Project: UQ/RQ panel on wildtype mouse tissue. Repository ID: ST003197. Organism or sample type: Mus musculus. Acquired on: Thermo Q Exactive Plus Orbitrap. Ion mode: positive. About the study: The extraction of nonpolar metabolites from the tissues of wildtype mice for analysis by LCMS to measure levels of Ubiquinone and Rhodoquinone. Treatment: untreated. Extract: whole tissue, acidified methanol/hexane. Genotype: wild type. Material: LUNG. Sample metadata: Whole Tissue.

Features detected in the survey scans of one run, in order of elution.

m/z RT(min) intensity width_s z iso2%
747.583 0.48 6.1e4 5 - -
804.597 0.48 6.0e4 3 1 -
720.554 0.48 5.5e4 6 - -
832.599 0.48 4.8e4 2 - -
770.584 0.48 4.6e4 1 - -
736.436 0.48 3.9e4 2 - -
744.566 0.48 3.7e4 6 1 -
737.581 0.48 3.7e4 6 - -
621.386 0.48 3.6e4 3 - -
817.458 0.48 3.4e4 5 - -
722.508 0.48 3.1e4 5 1 -
730.424 0.48 3.0e4 2 - -
798.551 0.48 2.8e4 5 - -
833.591 0.48 2.7e4 3 - -
828.528 0.48 2.6e4 2 - -
701.409 0.48 2.5e4 4 - -
687.422 0.48 2.4e4 2 - -
702.540 0.48 6.3e4 5 - -
818.600 0.48 4.2e4 6 - -
773.442 0.48 2.5e4 2 - -
648.380 0.48 6.5e4 2 1 -
740.466 0.48 5.9e4 1 - -
692.407 0.48 5.7e4 2 1 -
971.657 0.48 3.3e4 1 - -
787.662 0.48 3.1e4 4 - -
620.436 0.48 2.8e4 2 - -
859.532 0.48 2.7e4 14 - -
604.354 0.48 6.3e4 1 1 -
797.597 0.48 2.6e4 3 - -
815.697 0.49 3.9e4 4 - -
717.544 0.49 2.9e4 2 - -
620.447 0.49 2.6e4 3 - -
629.543 0.49 5.5e4 6 - -
653.549 0.50 2.4e4 3 - -
740.541 0.52 3.1e4 2 - -
788.531 0.61 2.5e4 2 1 -
641.367 0.62 4.1e4 4 1 -
685.392 0.62 3.4e4 3 - -
649.434 0.62 2.5e4 2 2 -
772.518 0.62 4.0e4 5 - -
627.422 0.62 3.7e4 2 2 -
703.573 0.62 4.8e4 40 - -
788.621 0.62 4.4e4 15 1 -
762.556 0.63 6.5e4 2 - -
605.406 0.63 4.4e4 2 2 -
729.419 0.63 2.5e4 4 1 -
779.576 0.63 2.4e4 9 - -
727.548 0.63 6.8e4 9 - -
742.540 0.63 6.6e4 26 - -
767.548 0.63 3.1e4 18 - -
757.564 0.63 3.0e4 5 - -
731.584 0.63 2.7e4 6 - -
806.581 0.64 5.6e4 67 - -
716.528 0.64 4.3e4 10 - -
796.581 0.64 3.1e4 6 - -
764.529 0.65 3.3e4 10 - -
707.543 0.65 2.8e4 13 - -
775.545 0.65 4.3e4 17 - -
743.544 0.65 2.7e4 31 - -
747.585 0.66 3.4e4 6 - -
728.552 0.66 3.1e4 8 - -
739.550 0.66 2.5e4 8 - -
763.548 0.66 3.0e4 5 - -
704.581 0.66 2.4e4 9 - -
772.532 0.67 3.1e4 1 - -
708.505 0.67 2.9e4 8 1 -
638.099 0.67 2.6e4 2 - -
616.465 0.67 2.5e4 2 - -
785.587 0.67 3.4e4 17 - -
637.765 0.68 2.6e4 1 - -
623.091 0.68 3.5e4 2 3 -
770.566 0.68 3.5e4 6 - -
608.414 0.69 4.1e4 2 3 -
602.275 0.69 6.1e4 5 1 15
832.597 0.70 3.9e4 4 - -
754.549 0.70 6.0e4 16 - -
791.559 0.70 4.9e4 17 - -
638.245 0.71 2.7e4 1 - -
614.248 0.71 2.3e4 1 - -
824.538 0.71 2.4e4 4 1 -
931.523 0.71 3.7e4 3 - -
858.521 0.71 3.0e4 6 1 73
796.537 0.72 4.0e4 4 - -
755.547 0.72 2.7e4 5 - -
816.053 0.72 2.9e4 2 2 -
794.040 0.73 5.1e4 2 1 -
833.440 0.74 3.1e4 5 - -
798.539 0.74 4.9e4 5 1 -
773.536 0.74 5.1e4 5 - -
788.515 0.74 2.9e4 5 - -
925.517 0.75 4.7e4 4 1 -
770.550 0.75 4.0e4 1 - -
830.505 0.76 4.2e4 4 - -
764.530 0.78 2.7e4 3 - -
796.571 0.79 3.1e4 2 - -
763.547 0.79 2.4e4 2 - -
788.528 0.80 2.4e4 2 - -
796.580 0.81 2.7e4 1 1 -
972.647 0.81 2.3e4 2 1 -
772.532 0.82 3.3e4 1 - -
796.566 0.83 3.7e4 1 - -
772.533 0.85 3.0e4 1 - -
889.575 0.85 2.7e4 21 - -
716.532 0.85 3.3e4 42 - -
772.527 0.86 3.4e4 8 - -
762.574 0.87 6.5e4 2 - -
799.545 0.88 2.6e4 2 - -
824.610 0.88 2.7e4 2 - -
807.580 0.89 3.4e4 19 - -
688.580 0.89 2.5e4 2 - -
788.536 0.89 2.9e4 5 - -
680.483 0.90 3.9e4 9 1 -
788.622 0.91 3.8e4 6 - -
785.564 0.91 2.8e4 1 - -
653.548 0.91 2.4e4 24 - -
767.536 0.91 2.4e4 1 - -
763.533 0.91 4.6e4 4 - -
713.444 0.92 3.0e4 2 1 -
729.419 0.92 4.9e4 3 1 14
741.521 0.93 3.8e4 3 2 -
757.571 0.93 2.9e4 2 - -
889.571 0.93 2.3e4 1 - -
722.472 0.94 3.1e4 2 - -
647.439 0.94 2.9e4 2 1 -
669.420 0.94 3.4e4 2 1 -
785.585 0.94 3.0e4 7 - -
772.518 0.95 2.9e4 2 - -
796.572 0.96 3.6e4 3 - -
697.492 0.96 3.9e4 2 2 -
678.442 0.96 3.7e4 1 1 -
603.413 0.96 3.3e4 2 - -
601.523 0.96 3.0e4 11 - -
762.596 0.96 6.4e4 1 - -
763.545 0.97 2.7e4 2 - -
625.395 0.97 3.4e4 3 1 -
675.480 0.97 3.1e4 3 1 -
634.417 0.98 2.7e4 2 1 -
762.577 0.99 6.4e4 1 - -
653.458 0.99 2.5e4 2 2 -
767.549 1.00 3.0e4 26 - -
772.532 1.00 2.7e4 2 - -
722.504 1.01 3.5e4 5 - -
631.451 1.01 2.4e4 2 2 -
729.419 1.03 6.3e4 2 1 17
817.459 1.03 4.2e4 2 - -
669.420 1.03 2.3e4 1 - -
708.505 1.04 4.8e4 11 1 -
772.538 1.04 3.1e4 1 - -
688.522 1.04 4.0e4 5 1 18
739.549 1.04 3.4e4 42 - -
773.425 1.04 3.1e4 2 - -
678.480 1.04 3.2e4 5 - -
772.526 1.04 2.8e4 4 - -
652.538 1.04 3.5e4 45 - -
788.535 1.04 2.9e4 6 - -
653.548 1.04 2.6e4 9 - -
738.545 1.05 6.6e4 57 - -
701.409 1.05 2.5e4 2 - -
740.526 1.06 4.2e4 66 - -
785.584 1.06 3.3e4 33 - -
692.526 1.06 3.0e4 66 - -
707.543 1.06 2.9e4 58 - -
762.577 1.06 6.5e4 1 - -
818.598 1.06 3.1e4 39 - -
644.496 1.06 5.0e4 4 - -
731.589 1.07 3.6e4 22 - -
634.455 1.08 3.1e4 6 - -
788.534 1.08 2.7e4 3 - -
788.621 1.09 4.4e4 5 - -
600.467 1.10 3.9e4 4 - -
772.524 1.12 2.5e4 3 - -
747.580 1.13 3.5e4 61 - -
651.535 1.13 6.4e4 65 - -
604.537 1.16 2.8e4 29 - -
601.524 1.16 3.2e4 4 1 -
788.536 1.16 3.4e4 6 - -
680.481 1.18 5.6e4 1 1 -
658.511 1.18 3.0e4 3 1 -
729.419 1.18 5.4e4 3 1 -
788.622 1.18 4.3e4 3 - -
625.394 1.18 2.6e4 4 - -
701.409 1.18 2.3e4 2 - -
773.430 1.18 3.2e4 1 - -
817.458 1.18 2.8e4 3 - -
807.585 1.18 2.8e4 22 - -
773.449 1.19 2.3e4 2 - -
737.583 1.21 3.0e4 158 - -
772.528 1.21 2.5e4 4 - -
788.649 1.21 4.3e4 4 - -
614.485 1.21 4.3e4 3 - -
755.541 1.22 3.2e4 3 - -
889.576 1.22 2.8e4 57 - -
817.456 1.24 2.8e4 2 - -
686.399 1.24 2.7e4 3 1 -
788.535 1.25 2.7e4 2 - -
788.622 1.27 4.0e4 2 - -
711.506 1.27 3.3e4 3 2 -
689.494 1.29 3.2e4 3 - -
804.587 1.29 3.1e4 116 1 -
708.508 1.29 5.5e4 1 1 -
680.481 1.30 6.0e4 1 1 -
689.994 1.30 2.4e4 3 2 -
807.586 1.30 2.4e4 12 - -
703.571 1.31 3.3e4 33 1 -
788.540 1.32 2.5e4 1 - -
667.480 1.33 3.6e4 3 2 -
645.465 1.35 3.9e4 3 2 -
789.643 1.35 2.4e4 7 - -
788.642 1.38 5.3e4 9 - -
623.955 1.38 2.6e4 3 - -
623.448 1.39 4.4e4 2 - -
601.438 1.42 3.6e4 3 2 -
788.537 1.42 2.5e4 11 - -
672.528 1.43 3.1e4 3 1 -
703.566 1.54 2.6e4 3 - -
788.647 1.55 3.9e4 7 - -
764.552 1.55 4.3e4 106 - -
818.600 1.56 2.6e4 8 - -
906.605 1.57 2.4e4 2 - -
815.697 1.57 3.5e4 48 - -
787.658 1.59 3.0e4 48 - -
601.522 1.60 2.8e4 14 - -
788.648 1.62 4.3e4 9 - -
807.588 1.62 2.3e4 12 - -
641.366 1.64 6.6e4 5 1 19
685.391 1.64 6.2e4 2 1 -
857.761 1.64 3.4e4 1 - -
817.458 1.64 2.5e4 1 - -
729.418 1.65 4.9e4 2 - -
708.507 1.65 5.4e4 2 1 -
657.204 1.65 3.3e4 8 - -
617.180 1.66 6.3e4 8 - -
815.683 1.66 3.0e4 3 - -
788.537 1.66 2.6e4 8 - -
910.549 1.67 2.5e4 41 1 -
906.609 1.67 2.5e4 10 - -
815.682 1.72 2.5e4 2 - -
747.581 1.74 2.3e4 2 - -
852.504 1.74 2.4e4 12 - -
788.650 1.74 3.5e4 6 - -
815.565 1.74 2.5e4 1 - -
860.517 1.76 2.4e4 16 - -
818.562 1.77 2.4e4 5 - -
680.483 1.78 3.0e4 4 - -
925.510 1.78 2.6e4 15 - -
815.681 1.79 2.8e4 2 - -
815.694 1.82 3.0e4 7 - -
787.657 1.82 2.8e4 8 - -
681.492 1.84 2.8e4 7 1 -
815.684 1.87 2.7e4 3 - -
788.647 1.87 4.2e4 7 - -
816.551 1.87 2.3e4 45 - -
680.483 1.88 3.4e4 4 - -
788.541 1.89 2.4e4 1 - -
815.694 1.89 3.7e4 4 - -
809.609 1.90 2.4e4 28 - -
659.483 1.91 2.9e4 4 1 -
807.589 1.91 2.4e4 7 - -
601.523 1.91 3.0e4 5 1 -
731.595 1.93 4.6e4 78 - -
815.546 1.93 3.0e4 16 1 -
802.576 1.94 2.6e4 43 - -
680.481 1.95 5.2e4 1 1 -
729.419 1.95 3.6e4 7 1 -
906.611 1.95 3.0e4 24 - -
704.542 1.96 2.4e4 4 - -
815.570 1.96 3.1e4 1 - -
809.607 1.96 2.3e4 8 - -
707.543 1.96 2.5e4 21 - -
747.577 1.98 3.1e4 95 - -
788.651 1.99 3.9e4 9 - -
615.456 2.02 2.3e4 4 2 -
788.538 2.08 2.7e4 14 - -
773.445 2.09 4.8e4 1 - -
642.371 2.09 3.0e4 1 1 -
730.422 2.09 2.8e4 1 - -
708.508 2.09 5.0e4 5 1 -
788.649 2.12 3.7e4 1 - -
704.550 2.15 2.6e4 6 - -
601.522 2.15 2.5e4 4 - -
817.463 2.15 3.8e4 1 - -
625.394 2.15 3.3e4 1 - -
861.509 2.15 3.1e4 1 1 -
669.422 2.15 2.9e4 1 - -
713.443 2.15 2.6e4 1 - -
788.650 2.18 3.8e4 4 - -
799.542 2.19 3.2e4 50 - -
625.393 2.32 3.0e4 1 1 -
708.509 2.32 6.6e4 4 1 -
817.451 2.32 2.5e4 2 - -
788.537 2.34 2.7e4 28 - -
729.418 2.36 4.6e4 3 1 -
773.437 2.36 3.0e4 3 - -
816.552 2.37 2.7e4 28 - -
798.539 2.38 6.3e4 70 - -
773.440 2.42 2.4e4 4 - -
601.521 2.43 2.7e4 3 - -
789.645 2.43 2.6e4 1 - -
889.576 2.43 2.4e4 79 - -
788.648 2.45 4.4e4 24 - -
767.550 2.45 2.6e4 46 - -
802.575 2.48 2.8e4 70 - -
757.562 2.60 4.2e4 68 - -
835.619 2.60 2.9e4 5 - -
787.659 2.62 3.2e4 1 - -
788.649 2.65 3.7e4 3 - -
709.514 2.70 2.9e4 5 - -
773.440 2.71 3.7e4 1 - -
787.657 2.71 3.8e4 55 - -
767.552 2.76 2.6e4 10 - -
601.522 2.76 2.5e4 15 - -
708.507 2.77 5.5e4 6 - -
685.391 2.77 6.6e4 2 1 15
729.419 2.77 5.0e4 2 - -
773.438 2.77 3.5e4 2 - -
642.370 2.77 2.6e4 2 1 -
817.453 2.77 2.7e4 3 - -
816.549 2.82 2.4e4 1 - -
787.655 2.84 4.0e4 52 - -
788.650 2.84 5.0e4 16 - -
661.530 2.84 2.5e4 13 - -
906.611 2.84 2.8e4 40 - -
804.586 2.85 2.5e4 21 - -
910.549 2.85 2.3e4 31 - -
763.610 2.85 2.3e4 58 - -
835.621 2.86 3.3e4 17 - -
861.501 2.87 2.4e4 4 - -
788.539 2.91 2.9e4 73 - -
767.555 2.92 2.6e4 7 - -
835.621 2.96 2.5e4 34 - -
785.592 2.97 2.3e4 2 - -
788.653 3.04 3.8e4 18 - -
680.483 3.24 6.8e4 2 1 -
773.444 3.24 6.4e4 4 - -
708.507 3.24 5.3e4 3 1 -
625.393 3.24 3.7e4 3 - -
669.421 3.24 3.0e4 3 - -
601.522 3.24 2.9e4 16 1 -
713.447 3.24 2.5e4 3 - -
788.644 3.30 3.9e4 7 - -
680.481 3.39 3.3e4 9 - -
773.436 3.39 2.7e4 7 - -
665.461 3.40 2.8e4 9 - -
787.620 3.41 3.4e4 5 - -
787.622 3.60 4.0e4 4 - -
773.439 3.61 2.5e4 4 - -
680.482 3.65 3.0e4 12 1 -
601.522 3.66 2.4e4 6 1 -
731.581 3.73 3.4e4 4 - -
682.566 3.80 3.3e4 7 1 18
722.556 3.81 2.3e4 9 1 -
767.556 3.86 2.5e4 13 - -
681.488 3.87 3.6e4 14 - -
708.506 3.90 6.5e4 6 - -
653.551 3.91 2.9e4 17 - -
889.574 3.92 2.3e4 43 - -
859.533 3.93 2.3e4 14 1 -
662.479 3.95 2.4e4 14 - -
629.550 3.96 5.6e4 17 1 23
605.548 3.97 6.6e4 18 1 -
623.503 3.97 3.7e4 13 - -
816.713 3.97 3.3e4 9 - -
818.609 3.98 4.2e4 14 - -
625.515 3.98 2.7e4 9 - -
705.566 3.99 3.4e4 14 - -
707.553 3.99 3.3e4 13 - -
687.386 3.99 3.2e4 2 - -
737.597 4.00 4.8e4 10 - -
800.552 4.00 4.5e4 22 - -
676.531 4.00 4.0e4 17 - -
844.697 4.00 3.8e4 11 - -
611.540 4.00 3.5e4 12 - -
870.703 4.00 2.7e4 7 1 -
816.540 4.00 2.7e4 9 - -
820.606 4.01 5.5e4 12 1 -
692.527 4.01 3.5e4 14 - -
872.725 4.01 3.3e4 7 - -
832.597 4.03 5.2e4 12 - -
604.531 4.03 4.6e4 15 - -
928.777 4.03 3.3e4 9 1 -
742.550 4.03 3.3e4 11 - -
858.710 4.03 2.9e4 5 - -
824.621 4.04 2.7e4 5 - -
799.539 4.04 2.6e4 6 - -
723.515 4.05 3.9e4 5 - -
841.543 4.05 3.7e4 5 - -
781.093 4.05 3.1e4 4 - -
878.498 4.05 2.8e4 4 - -
775.447 4.06 4.3e4 3 - -
671.502 4.06 2.7e4 6 - -
867.702 4.06 2.5e4 4 - -
737.580 4.07 2.8e4 3 - -
889.554 4.07 2.6e4 12 - -
710.479 4.08 2.3e4 15 - -
600.472 4.09 5.2e4 28 - -
647.488 4.09 3.3e4 4 - -
833.419 4.09 2.8e4 4 - -
802.605 4.09 2.7e4 3 - -
820.489 4.09 2.3e4 2 - -
696.496 4.10 4.2e4 6 - -
